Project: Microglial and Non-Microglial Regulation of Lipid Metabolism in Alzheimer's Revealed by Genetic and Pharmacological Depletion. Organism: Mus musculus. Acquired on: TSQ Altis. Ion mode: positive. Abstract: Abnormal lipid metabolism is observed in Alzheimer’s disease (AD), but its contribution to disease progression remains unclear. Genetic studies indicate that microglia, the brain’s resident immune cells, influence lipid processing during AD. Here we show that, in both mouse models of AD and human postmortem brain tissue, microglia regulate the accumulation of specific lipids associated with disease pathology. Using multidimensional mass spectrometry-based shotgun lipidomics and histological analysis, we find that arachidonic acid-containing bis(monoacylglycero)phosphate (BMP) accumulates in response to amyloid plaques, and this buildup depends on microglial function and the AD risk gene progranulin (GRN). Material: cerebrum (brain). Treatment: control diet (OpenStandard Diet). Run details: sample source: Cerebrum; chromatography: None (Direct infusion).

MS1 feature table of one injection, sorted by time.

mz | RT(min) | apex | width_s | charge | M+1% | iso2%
893.5 | 5.97 | 2.4e5 | 29 | - | - | -
718.6 | 5.99 | 2.7e5 | 14 | - | - | -
859.3 | 5.99 | 2.3e5 | 18 | - | - | -
652.4 | 5.99 | 2.3e5 | 18 | - | - | -
720.9 | 6.00 | 2.5e5 | 21 | - | - | -
630.5 | 6.00 | 2.3e5 | 56 | - | - | -
726.2 | 6.01 | 3.2e5 | 7 | - | - | -
896.2 | 6.01 | 3.1e5 | 35 | - | - | -
878.2 | 6.01 | 2.7e5 | 9 | - | - | -
910.6 | 6.01 | 2.6e5 | 79 | - | - | -
624.8 | 6.01 | 2.5e5 | 10 | - | - | -
748.8 | 6.03 | 5.1e5 | 5 | - | - | -
889.7 | 6.03 | 2.5e5 | 42 | - | - | -
898.2 | 6.03 | 2.2e5 | 10 | - | - | -
629.8 | 6.03 | 2.2e5 | 5 | - | - | -
729.8 | 6.04 | 2.5e5 | 9 | - | - | -
969.6 | 6.04 | 2.5e5 | 20 | - | - | -
944.6 | 6.05 | 2.7e5 | 12 | - | - | -
702.9 | 6.05 | 2.3e5 | 14 | - | - | -
751.2 | 6.07 | 5.0e5 | 14 | - | - | -
874.0 | 6.07 | 2.5e5 | 18 | - | - | -
677.2 | 6.08 | 2.8e5 | 35 | - | - | -
864.6 | 6.09 | 3.4e5 | 70 | - | - | -
732.9 | 6.09 | 3.0e5 | 12 | - | - | -
690.1 | 6.09 | 2.7e5 | 34 | - | - | -
983.7 | 6.09 | 2.3e5 | 23 | - | - | -
918.6 | 6.09 | 2.3e5 | 38 | - | - | -
611.6 | 6.09 | 2.2e5 | 7 | - | - | -
824.8 | 6.12 | 4.1e5 | 14 | - | - | -
637.8 | 6.12 | 2.4e5 | 13 | - | - | -
884.5 | 6.13 | 3.1e5 | 46 | 1 | 86 | -
869.6 | 6.13 | 3.0e5 | 61 | - | - | -
887.6 | 6.13 | 2.3e5 | 9 | - | - | -
890.2 | 6.15 | 2.4e5 | 7 | 1 | 71 | -
745.4 | 6.16 | 3.4e5 | 40 | - | - | -
900.6 | 6.17 | 2.6e5 | 36 | - | - | -
657.4 | 6.17 | 2.3e5 | 14 | - | - | -
931.5 | 6.17 | 2.3e5 | 38 | - | - | -
750.8 | 6.19 | 3.5e5 | 14 | - | - | -
717.8 | 6.19 | 3.1e5 | 35 | - | - | -
690.8 | 6.19 | 2.6e5 | 6 | - | - | -
711.9 | 6.19 | 2.4e5 | 5 | - | - | -
659.5 | 6.19 | 2.3e5 | 26 | - | - | -
727.7 | 6.20 | 3.8e5 | 26 | - | - | -
899.1 | 6.20 | 2.5e5 | 14 | - | - | -
604.9 | 6.20 | 2.4e5 | 19 | - | - | -
888.2 | 6.20 | 2.4e5 | 4 | - | - | -
663.1 | 6.20 | 2.2e5 | 23 | - | - | -
750.1 | 6.21 | 4.7e5 | 4 | - | - | -
708.6 | 6.23 | 4.0e5 | 7 | - | - | -
876.8 | 6.23 | 2.6e5 | 9 | - | - | -
915.7 | 6.23 | 2.3e5 | 43 | - | - | -
654.5 | 6.24 | 2.8e5 | 60 | - | - | -
728.8 | 6.25 | 2.5e5 | 14 | - | - | -
888.6 | 6.27 | 2.4e5 | 6 | - | - | -
702.6 | 6.27 | 2.3e5 | 30 | - | - | -
650.7 | 6.27 | 2.2e5 | 22 | - | - | -
913.8 | 6.28 | 3.9e5 | 86 | - | - | -
631.7 | 6.28 | 2.8e5 | 6 | - | - | -
896.5 | 6.28 | 2.7e5 | 17 | - | - | -
705.4 | 6.28 | 2.5e5 | 32 | - | - | -
619.8 | 6.28 | 2.2e5 | 6 | - | - | -
710.5 | 6.31 | 7.6e5 | 190 | - | - | -
893.6 | 6.31 | 2.4e5 | 42 | - | - | -
745.5 | 6.32 | 3.1e5 | 42 | - | - | -
879.7 | 6.32 | 2.9e5 | 31 | - | - | -
877.6 | 6.32 | 2.4e5 | 30 | - | - | -
871.9 | 6.32 | 2.4e5 | 7 | - | - | -
718.2 | 6.33 | 2.9e5 | 18 | - | - | -
970.3 | 6.33 | 2.2e5 | 34 | - | - | -
645.3 | 6.35 | 2.6e5 | 41 | - | - | -
942.6 | 6.35 | 2.6e5 | 64 | - | - | -
687.2 | 6.36 | 3.4e5 | 23 | - | - | -
730.2 | 6.37 | 4.1e5 | 14 | - | - | -
727.5 | 6.37 | 3.4e5 | 29 | - | - | -
601.1 | 6.37 | 2.8e5 | 6 | - | - | -
655.4 | 6.37 | 2.5e5 | 19 | - | - | -
920.6 | 6.37 | 2.4e5 | 67 | - | - | -
750.4 | 6.39 | 6.5e5 | 200 | - | - | -
888.3 | 6.39 | 2.7e5 | 8 | - | - | -
898.4 | 6.39 | 2.7e5 | 23 | - | - | -
924.5 | 6.39 | 2.3e5 | 18 | 1 | 79 | -
870.2 | 6.39 | 2.2e5 | 15 | - | - | -
618.5 | 6.40 | 2.4e5 | 330 | - | - | -
783.0 | 6.43 | 6.6e5 | 6 | - | - | -
691.3 | 6.43 | 3.1e5 | 46 | - | - | -
718.6 | 6.43 | 3.0e5 | 43 | - | - | -
913.5 | 6.43 | 2.7e5 | 11 | - | - | -
746.3 | 6.44 | 9.2e5 | 19 | - | - | -
749.5 | 6.44 | 6.4e5 | 10 | - | - | -
777.8 | 6.44 | 6.4e5 | 16 | - | - | -
688.9 | 6.44 | 3.0e5 | 13 | - | - | -
608.9 | 6.44 | 2.8e5 | 6 | - | - | -
651.6 | 6.45 | 2.9e5 | 11 | - | - | -
906.6 | 6.45 | 2.4e5 | 63 | 1 | 88 | -
715.2 | 6.45 | 2.3e5 | 8 | - | - | -
731.9 | 6.47 | 3.8e5 | 15 | - | - | -
717.4 | 6.47 | 3.0e5 | 39 | - | - | -
885.6 | 6.47 | 2.5e5 | 356 | - | - | -
877.6 | 6.47 | 2.5e5 | 350 | - | - | -
